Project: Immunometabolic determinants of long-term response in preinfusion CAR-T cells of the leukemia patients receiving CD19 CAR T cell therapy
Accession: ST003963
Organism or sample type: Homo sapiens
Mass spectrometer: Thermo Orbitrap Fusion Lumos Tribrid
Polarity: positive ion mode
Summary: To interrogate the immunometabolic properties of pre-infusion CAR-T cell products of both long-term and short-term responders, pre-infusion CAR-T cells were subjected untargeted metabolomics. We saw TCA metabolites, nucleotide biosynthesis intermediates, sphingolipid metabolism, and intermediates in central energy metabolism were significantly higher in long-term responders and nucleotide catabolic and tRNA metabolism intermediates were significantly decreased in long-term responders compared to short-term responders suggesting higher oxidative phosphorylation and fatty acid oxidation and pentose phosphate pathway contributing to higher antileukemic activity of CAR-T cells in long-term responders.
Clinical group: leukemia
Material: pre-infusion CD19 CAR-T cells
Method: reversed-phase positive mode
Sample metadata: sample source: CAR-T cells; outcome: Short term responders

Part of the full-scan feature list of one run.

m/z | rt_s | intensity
113.0345 | 873 | 6.2e5
130.0498 | 873 | 5.5e5
282.2217 | 873 | 1.5e5
163.9402 | 874 | 4.1e5
123.1168 | 875 | 2.3e5
113.9636 | 877 | 1.2e6
125.9862 | 877 | 4.8e5
126.0549 | 877 | 4.8e5
116.9661 | 877 | 3.9e5
113.1072 | 878 | 5.7e5
115.0865 | 878 | 4.5e5
107.9504 | 878 | 2.0e5
110.0086 | 879 | 2.1e5
130.0079 | 879 | 5.3e5
137.1324 | 880 | 8.8e5
141.0658 | 880 | 7.5e5
111.0552 | 880 | 3.6e5
286.9890 | 880 | 2.1e5
125.0363 | 880 | 5.0e5
113.0345 | 881 | 6.5e5
178.2837 | 881 | 2.8e5
138.0661 | 883 | 1.5e5
115.0501 | 884 | 3.8e5
139.9821 | 885 | 1.1e6
137.1324 | 885 | 9.0e5
126.0549 | 885 | 4.6e5
109.1011 | 885 | 4.0e5
132.0655 | 885 | 3.9e5
113.9636 | 885 | 1.2e6
118.9426 | 885 | 3.4e5
128.0192 | 885 | 3.0e5
137.0709 | 885 | 1.7e5
160.1161 | 885 | 1.7e5
135.9453 | 886 | 6.0e5
130.0498 | 886 | 5.4e5
255.2319 | 887 | 1.6e5
125.0363 | 888 | 5.0e5
145.1336 | 888 | 2.6e5
130.0498 | 890 | 5.4e5
115.0389 | 890 | 1.9e5
127.0390 | 892 | 5.5e5
135.9453 | 892 | 5.5e5
125.0363 | 893 | 5.0e5
154.0499 | 895 | 1.8e5
137.1324 | 895 | 1.5e6
224.0634 | 895 | 1.4e6
225.0606 | 895 | 1.2e6
227.0223 | 895 | 8.0e5
327.0083 | 895 | 7.1e5
130.0498 | 895 | 6.0e5
244.2457 | 895 | 4.7e5
229.0016 | 895 | 4.6e5
374.0810 | 895 | 4.4e5
123.1167 | 895 | 4.1e5
228.2225 | 895 | 3.2e5
375.0776 | 895 | 3.2e5
359.0286 | 895 | 3.2e5
131.0523 | 895 | 3.1e5
178.2859 | 895 | 2.6e5
331.0023 | 895 | 2.6e5
125.0597 | 895 | 2.3e5
115.1117 | 895 | 2.3e5
157.0608 | 895 | 2.0e5
113.0232 | 895 | 1.9e5
352.3399 | 895 | 1.9e5
112.0392 | 895 | 1.9e5
193.1224 | 895 | 1.7e5
151.0754 | 895 | 1.7e5
129.0546 | 895 | 1.7e5
285.0272 | 895 | 1.7e5
269.9780 | 895 | 1.7e5
154.1308 | 895 | 1.5e5
341.0522 | 895 | 1.5e5
519.1388 | 896 | 1.2e6
329.0053 | 896 | 7.4e5
429.0888 | 896 | 7.3e5
173.0920 | 896 | 3.6e5
197.1536 | 896 | 2.9e5
163.1481 | 896 | 2.8e5
144.0656 | 896 | 2.8e5
137.0593 | 896 | 2.8e5
169.0859 | 896 | 2.7e5
226.0427 | 896 | 2.6e5
201.1234 | 896 | 2.5e5
127.0753 | 896 | 2.5e5
167.1066 | 896 | 2.4e5
185.1538 | 896 | 2.4e5
111.0440 | 896 | 2.2e5
577.1263 | 896 | 2.1e5
165.0910 | 896 | 2.1e5
183.1017 | 896 | 1.8e5
169.0971 | 896 | 1.8e5
156.0655 | 896 | 1.7e5
157.0859 | 896 | 1.6e5
355.0496 | 896 | 1.6e5
247.2262 | 896 | 1.5e5
160.0605 | 896 | 1.5e5
